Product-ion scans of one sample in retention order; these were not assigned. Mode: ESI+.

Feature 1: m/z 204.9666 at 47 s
major: 188.0704 | moderate: 146.0608 159.0915 204.9703 145.0844 127.0655 147.0678 160.1025 | minor: 170.0606 189.0730

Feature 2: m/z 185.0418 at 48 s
major: 185.0414 | moderate: 159.9687 160.9723 131.9752 163.9333 103.0355 139.1132 179.9850 170.0562 132.9806 136.9529 181.9446 129.9917 114.9675

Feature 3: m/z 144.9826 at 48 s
major: 144.9808 121.9664 | moderate: 84.9608 122.0176 125.9659

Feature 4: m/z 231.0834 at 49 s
major: 231.0855 | moderate: 86.1030 213.0791

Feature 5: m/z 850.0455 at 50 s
major: 808.0030 850.0449 | moderate: 809.0021 543.9570 563.9694 675.9771 451.9588 655.9658 809.9949 | minor: 391.9394

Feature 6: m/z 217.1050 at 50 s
major: 217.1070 | moderate: 155.0692 139.0785 174.0868 175.9800 189.9493

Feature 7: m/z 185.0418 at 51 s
major: 185.0393 | moderate: 161.9653 160.9737 137.0342 96.0792 97.9961 138.0906 143.9547 162.0089 | minor: 143.9186

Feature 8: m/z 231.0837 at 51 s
major: 231.0835 | moderate: 189.0535 213.0159 185.1721 171.0600 186.0144 184.1145 203.9929 140.1097 203.0240 185.1114 123.1175 224.8920 227.9610

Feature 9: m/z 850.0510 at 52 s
major: 808.0038 850.0517 | moderate: 809.0052 675.9865 299.9297 391.9555 319.9385 809.0622 563.9783 258.9663 564.9493 411.9392 811.0013 324.9449

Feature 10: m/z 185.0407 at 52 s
major: 185.0424 | moderate: 167.1406 166.9469 170.0569 163.9633 97.9684 177.9805 181.9544 167.0978

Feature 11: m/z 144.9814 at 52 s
major: 144.9797 121.9647 | moderate: 136.9942 116.0747 127.0748 104.9454

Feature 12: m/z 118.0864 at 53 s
major: 118.0864 | moderate: 103.9554

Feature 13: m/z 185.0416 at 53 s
major: 185.0424 | moderate: 157.9911 131.9731 113.9594 179.9806 149.1351 160.9701 178.9773 151.9596 142.9642 163.1096 | minor: 181.9524 114.9677 167.0699

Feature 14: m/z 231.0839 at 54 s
major: 231.0866 225.0644 209.0801 | moderate: 207.0416 214.1487 206.9888 211.9442 184.1132

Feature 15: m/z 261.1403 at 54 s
major: 261.1410 243.1323 244.1163 | moderate: 132.1043 225.1819 243.2422 | minor: 202.7837

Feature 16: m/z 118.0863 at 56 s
major: 118.0857 | moderate: 118.0663 118.1270

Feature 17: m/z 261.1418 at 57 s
major: 243.1344 237.0636 132.0971 254.9062 86.0960 143.1144 199.0107 175.1157 133.1038 200.9939 243.2262 244.1629 | moderate: 237.9576 197.1304

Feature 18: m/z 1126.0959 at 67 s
major: 205.0972 188.0671 922.0056 | moderate: 206.0983 790.0170 159.0868 | minor: 189.0680 967.5499 386.9572 677.9896 923.0121 261.9496 413.9231 170.0625

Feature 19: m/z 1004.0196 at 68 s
major: 943.9900 | moderate: 84.0831 944.9863 229.9240 921.9973 656.9803 873.0306 829.9789 790.0241 902.0004 480.9070 481.7401 1001.9271 509.8675

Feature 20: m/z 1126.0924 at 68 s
major: 205.0950 188.0684 922.0098 | moderate: 206.1022 922.9983 791.0141 147.0676 203.0438 | minor: 189.0752 655.9775 239.9428

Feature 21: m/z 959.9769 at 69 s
major: 959.9730 957.9928 | moderate: 308.9475 369.9459 359.2187 743.9997 648.3519 713.9485 662.9738 657.9623 711.9406 582.9378 826.0063 509.9009

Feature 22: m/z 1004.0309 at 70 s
major: 943.9865 | moderate: 945.0221 945.9936 84.0777 457.0015 844.8220 922.0522 881.9750 946.9877 508.1523 790.0187 959.5234 | minor: 943.9039 942.1001

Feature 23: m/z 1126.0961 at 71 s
major: 205.0977 188.0696 922.0212 | moderate: 189.0725 565.9656 206.0984 923.0244 208.0674 943.9843 280.1454 | minor: 791.0051

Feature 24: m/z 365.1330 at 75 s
major: 365.1302 | moderate: 321.1227 301.1393 249.1614 306.1375 236.0987 305.2345 345.1627 363.1718 188.0728 280.1658 313.2252 353.2145 318.1562

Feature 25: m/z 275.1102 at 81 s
major: 275.1085 | moderate: 202.0855 219.1373 203.0839 223.0104 215.9263 248.0056 236.0536 196.9610

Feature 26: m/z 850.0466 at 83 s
major: 807.9946 850.0446 | moderate: 809.0035 563.9732 543.9658 245.9428 675.9621 248.9166 695.9737 236.9559 256.9646 228.9023 298.9734 | minor: 155.9807

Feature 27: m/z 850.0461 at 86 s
major: 808.0025 850.0512 | moderate: 808.9957 675.9704 319.9305 297.9263 501.0028 543.9665 299.9263 583.9567 411.9350 | minor: 296.9781 245.9341 676.9803

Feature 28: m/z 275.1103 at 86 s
major: 275.1097 | moderate: 273.1686 165.1665 195.0989 233.9943 231.0793 228.9626 259.0946 184.0791 257.2459 197.1251 247.1307 203.0931 257.2122

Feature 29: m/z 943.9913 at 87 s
major: 943.9979 | moderate: 682.2145 496.8907 784.9224 686.2979 465.8577 581.2786 859.4741 | minor: 627.9252 265.9711 488.9257 459.8633 914.3799 677.9565

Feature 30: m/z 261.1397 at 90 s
major: 244.1175 132.0923 170.1136 217.0756 209.1582 243.9739 243.1906 147.0797 243.2361 259.2502 | moderate: 233.0758 215.0819 214.9294

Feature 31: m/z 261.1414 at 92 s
major: 132.1021 130.0460 116.0792 244.1196 217.0897 219.9934 234.9857 170.1137 199.1099 243.0307 | moderate: 227.1253 245.2184

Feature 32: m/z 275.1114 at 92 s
major: 275.1107 | moderate: 248.0003 238.2206 159.0951 273.0814 162.9371 185.0906 215.1405

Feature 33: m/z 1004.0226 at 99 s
major: 943.9925 | moderate: 944.9837 386.2222 945.0670 84.0831 521.3022 822.0156 514.0649 687.9735 790.0046 988.2305 946.0092 | minor: 1001.8373

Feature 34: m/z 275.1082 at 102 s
major: 275.1100 | moderate: 273.1654 233.9815 254.0105 240.1197 257.1939 229.0056 257.2421 | minor: 181.0360 217.1024

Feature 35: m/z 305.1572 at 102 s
major: 305.1574 | moderate: 195.0726 303.1482 137.0605 215.1110 259.0247 243.1381 183.0990 167.0934 226.8635 271.0655 285.1666 223.0719 303.2276

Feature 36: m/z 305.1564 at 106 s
major: 305.1534 | moderate: 218.1015 303.2448 271.1644 280.8148 273.1260

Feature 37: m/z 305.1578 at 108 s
major: 219.0072 212.9873 230.1459 246.0972 303.0637 209.0883 288.1911 137.0606 223.1003 173.0353 138.0629

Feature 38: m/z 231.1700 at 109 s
major: 195.1018 109.1000 107.0856 161.1344 214.0161

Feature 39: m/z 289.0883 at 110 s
major: 289.0879 | moderate: 84.0545 185.0776 226.2242 228.1614 195.0737 248.0583 247.2166

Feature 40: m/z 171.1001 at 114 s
major: 171.0975 | minor: 135.0749

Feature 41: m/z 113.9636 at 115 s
major: 113.9655 113.1104 114.0521

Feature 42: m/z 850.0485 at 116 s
major: 807.9944 850.0464 | moderate: 809.0004 563.9585 675.9799 248.9128 309.9920 655.9670 809.9825 327.9851 299.9209 173.9918 459.1796 161.0309

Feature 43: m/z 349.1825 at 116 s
major: 349.1793 | moderate: 327.1637 185.0828 328.1611 221.0275 335.3676 221.0917 283.1517 347.1674 212.1761 329.1515 309.1443 347.2219 | minor: 332.4054

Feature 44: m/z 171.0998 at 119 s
major: 171.0963 | moderate: 148.0195 153.0886 108.9604 125.0941 143.9961

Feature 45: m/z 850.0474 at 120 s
major: 808.0048 850.0424 | moderate: 809.0117 675.9821 319.9317 693.9886 | minor: 228.9113 248.9191 298.9275 266.9258 563.9867

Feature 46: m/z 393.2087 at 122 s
major: 393.2131 | moderate: 167.0282 136.0800 347.1904 310.0200 309.1385 149.0267 196.0419 300.1062 321.0581 327.1624 346.1684 279.1013 335.2576

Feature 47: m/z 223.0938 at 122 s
major: 223.0916 | moderate: 200.9680 170.9848 142.0846 194.9926 155.9712 205.1049 159.9681 141.9518 177.1588

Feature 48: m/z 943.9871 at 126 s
major: 943.9966 | moderate: 595.9988 921.9910 318.9305 790.0103 902.0021 | minor: 543.8410 673.9122 395.2880 631.7780 727.9542 776.7738 457.0166 624.3050

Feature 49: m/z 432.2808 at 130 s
major: 415.2570 | moderate: 359.8879 261.2397 132.0908 177.1147 371.1249 131.1168 246.1405 233.1438 103.0359 313.0577 342.1958 304.1169 221.1310

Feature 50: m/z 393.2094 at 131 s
major: 393.2080 | moderate: 329.1761 245.1198 | minor: 365.1867 325.2010 213.1075 149.0192 189.0820 311.1467 127.9995 184.0729 128.0811 277.0609 167.0314

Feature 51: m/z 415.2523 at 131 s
major: 177.1024 133.0824 353.2151 255.2269 355.1936 236.1089 388.8614 413.2730 127.0686 132.0968 319.1540 235.0733 345.2270 271.1835

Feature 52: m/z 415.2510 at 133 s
major: 415.2485 | moderate: 177.1154 221.1326 89.0630 133.0828 369.1393 347.2621 386.1190 134.0880 355.1961 395.1760 267.0028 200.1870 251.0728

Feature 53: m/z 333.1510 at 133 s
major: 149.0592 188.0679 167.0662 192.0117 | moderate: 170.0482 333.1519 189.0736 316.1178 225.0973 186.9919 131.9491 217.1048 331.1945 243.1265

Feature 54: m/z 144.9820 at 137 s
major: 144.9807 121.9652 | moderate: 103.9559 131.9660 | minor: 123.9660

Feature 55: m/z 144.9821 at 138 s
major: 144.9803 121.9665 131.9633 | moderate: 99.0841 123.9506 122.9654

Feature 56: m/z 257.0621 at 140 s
major: 257.0594 | moderate: 163.1553 89.0589 165.0576 215.1916 255.2314 97.1086 199.1639 237.2274 183.1111 216.1964 183.1724

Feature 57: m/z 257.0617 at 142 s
major: 257.0640 215.2040 | moderate: 219.2086 95.0900 237.2218 185.0727 197.1956 239.1365 237.1106 135.1152 238.0436 255.2353 111.0773 156.0787

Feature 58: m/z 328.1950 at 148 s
major: 107.0488 283.1763 175.0403 | moderate: 173.0652 311.1740 181.1279 185.1642 133.0889 328.1920 326.2217 213.1533 173.9954 284.1833 166.0786

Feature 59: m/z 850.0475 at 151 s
major: 807.9991 850.0488 | moderate: 809.0031 675.9728 543.9664 175.9899 451.9524 | minor: 328.9751 319.9290 291.9423 471.9584

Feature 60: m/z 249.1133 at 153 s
major: 206.9363 86.0972 163.9901 203.0788 187.0719 157.0615 159.0813 191.1043 163.0046 241.0735 201.0010 231.1186 122.1056 239.0465

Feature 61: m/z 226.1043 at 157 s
major: 226.1015 | moderate: 209.1556 95.0856 135.1122 206.0191 123.0782 208.0975 207.0720 183.1007 209.1959 133.0918 158.9848 189.1248 199.1792

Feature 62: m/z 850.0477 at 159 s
major: 808.0024 850.0460 | moderate: 809.0092 245.9439 359.9409 543.9769 810.0350 677.9785 675.9683 579.1078 655.9866 | minor: 482.0143 523.9522 355.0299

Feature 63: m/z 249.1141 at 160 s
major: 249.1150 | moderate: 227.1025 187.0759 157.0552 175.0594 189.0470 245.1193 | minor: 161.0541 231.1007 174.0646 108.9898 194.1289 222.1128 207.0554

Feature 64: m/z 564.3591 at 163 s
major: 564.3635 547.3363 133.0877 | moderate: 548.3287 249.0943 385.1632 319.2300 177.1150 321.1450 132.9594 251.1477 319.0858 244.0938 347.1141

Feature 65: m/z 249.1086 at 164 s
major: 249.1108 157.0474 | moderate: 203.0891 175.0570 189.0901 217.0939 245.9627 149.9859 187.0758 215.1319 189.1578 190.0609 115.0373 129.0170

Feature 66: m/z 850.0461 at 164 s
major: 807.9951 850.0471 | moderate: 809.0068 675.9852 431.9506 583.9717 563.9749 348.9754 451.9504 676.9949 544.9803 248.9944 425.2428 543.9661

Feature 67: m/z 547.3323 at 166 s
major: 547.3354 177.1115 | moderate: 133.0886 239.1482 221.1403 131.0662 89.0584 113.0593 545.1937 201.1242 121.0900 256.1280 371.2352 470.4964

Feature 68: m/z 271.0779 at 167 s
major: 271.0758 | moderate: 229.2125 251.0798 211.2056 | minor: 133.0778 196.0809 218.1360 189.0435 139.0065 183.1329 159.0081 230.2065 234.0640 254.1820

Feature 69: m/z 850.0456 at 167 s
major: 808.0040 850.0446 | moderate: 809.0001 655.9772 675.9861 809.9915 319.9358 227.9654 246.9191 | minor: 181.0474 441.9935 575.2061 693.9885

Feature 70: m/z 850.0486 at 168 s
major: 807.9999 850.0501 | moderate: 809.0158 675.9800 236.9577 227.9247 543.9561 266.9265 | minor: 318.9179 655.9717 217.1012 695.9941 338.9399 787.9848

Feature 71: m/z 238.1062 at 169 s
major: 238.1045 124.0897 192.1023 219.0965 195.1142 166.0865 221.1032 169.1359 | moderate: 133.9045 167.0904 213.9171 125.1303 220.1004 175.0558

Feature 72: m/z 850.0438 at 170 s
major: 808.0049 | moderate: 850.0535 808.9969 675.9844 451.9540 289.9535 319.9283 563.9392 543.9600 299.9229 175.9844 | minor: 246.9157 339.9401 243.9409

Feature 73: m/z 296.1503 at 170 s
major: 89.0574 115.0754 257.2425 167.0739 126.0987 252.0915 143.1148 296.1511 279.1460 133.0840 164.0591 152.9996 233.0949 125.0590

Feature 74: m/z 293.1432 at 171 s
major: 293.1434 277.0966 | moderate: 233.0774 249.1150 189.0541 166.0917 165.1592 275.1064 115.9583 99.0823 265.1601 133.9695 89.0552 225.0630

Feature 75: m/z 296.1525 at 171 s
major: 296.1525 181.0465 255.2395 133.0778 249.0693 177.0891 182.0515 279.1617 257.2423 237.2208 | moderate: 191.1010 237.0816 253.1605 239.2328

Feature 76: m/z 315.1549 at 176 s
major: 149.0600 315.1550 213.0056 231.0162 277.1002 133.0840 251.0815 | moderate: 89.0620 260.0930 179.0271 221.1353 307.1803 234.0730 177.1109

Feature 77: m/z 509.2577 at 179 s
major: 267.1545 509.2596 | moderate: 181.0477 268.1549 301.1553 293.1344 337.1063 | minor: 245.0844 239.0915 347.0905 271.0948 401.1543 178.1248

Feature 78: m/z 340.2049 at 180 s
major: 133.0872 177.1134 | moderate: 338.1076 89.0572 233.0605 178.0595 221.1337 107.0870 254.0721 99.0446 259.9911 179.1131 323.1983 135.0924

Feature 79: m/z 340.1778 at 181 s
major: 89.0631 133.0841 340.1818 265.1599 338.1913 338.1057 182.1444 282.0973 337.8690 177.1080 168.9726 | moderate: 156.0737 213.8643 323.1914

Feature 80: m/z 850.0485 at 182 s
major: 808.0043 850.0514 | moderate: 808.9944 675.9794 563.9671 324.9216 411.9475 656.9839 319.9302 543.9623 359.9494 544.9663 519.2844 408.9967

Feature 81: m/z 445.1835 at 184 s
major: 207.1331 382.1729 339.0897 263.0859 213.1683 165.0896 190.9621 303.0872 339.1142 205.1804 236.0892 217.0843 347.1815 443.1060

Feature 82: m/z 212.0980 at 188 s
major: 153.1000 149.0565 175.1434 195.1136 193.0076

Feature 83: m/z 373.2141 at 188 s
major: 89.0600 133.0880 211.1647 147.0660 177.1119 | moderate: 178.1176 371.2061 283.1740 219.1067 217.1031 210.1144 134.0883 241.1796 131.0683

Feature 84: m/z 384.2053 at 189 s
major: 133.0854 177.1099 | moderate: 199.1213 87.0440 253.1357 384.2013 173.0354 265.0873 89.0576 173.1389 221.1350 286.1691 105.0723 181.0466

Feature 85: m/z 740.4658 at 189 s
major: 740.4699 | moderate: 167.0938 333.2086 175.0937 395.1988 89.0559 265.1398 351.1965 385.1967 229.1505 131.0766 724.4525 123.0806 440.2182

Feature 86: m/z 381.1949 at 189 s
major: 133.0846 177.1120 333.1773 283.1810 260.1834 331.2102 286.0426 | moderate: 307.1833 163.0955 224.1768 313.1512 120.0793 236.0307 277.1069

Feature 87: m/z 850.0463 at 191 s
major: 808.0046 | moderate: 850.0491 809.0115 431.9568 675.9798 676.9957 205.1282 248.9214 656.0085 563.9656 847.4908 515.9644 236.9435 523.9457

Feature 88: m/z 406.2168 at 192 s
major: 133.0858 89.0593 177.1086 | moderate: 179.1138 97.0647 255.0597 175.0610 295.2148 369.1864 217.0455 381.2166 221.1443 329.2049 289.0734

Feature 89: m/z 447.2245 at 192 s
major: 447.2233 | moderate: 317.1299 181.0487 159.0936 185.0603 171.0659 273.9879 133.0857 159.1156 316.1287 239.0688 251.1176 125.0875 394.2048

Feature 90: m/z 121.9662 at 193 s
major: 121.9662 | moderate: 97.9373 113.9622

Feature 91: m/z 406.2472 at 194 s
major: 133.0850 177.1100 89.0592 | moderate: 221.1369 199.1196 134.0882 113.0598 283.1812 265.1667 309.1919 264.0458 191.0719 87.0457 181.0471

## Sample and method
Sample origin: Homo sapiens
Acquired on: maXis
Study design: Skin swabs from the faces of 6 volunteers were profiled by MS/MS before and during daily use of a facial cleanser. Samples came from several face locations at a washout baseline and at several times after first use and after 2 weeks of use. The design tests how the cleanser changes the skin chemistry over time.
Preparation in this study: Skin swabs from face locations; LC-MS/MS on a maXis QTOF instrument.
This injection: material: facial skin swab; treatment: Colgate facial cleanser; time: day 14, 88 hours after use
Study: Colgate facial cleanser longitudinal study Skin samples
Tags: Facial cleanser, skin, temporal
Repository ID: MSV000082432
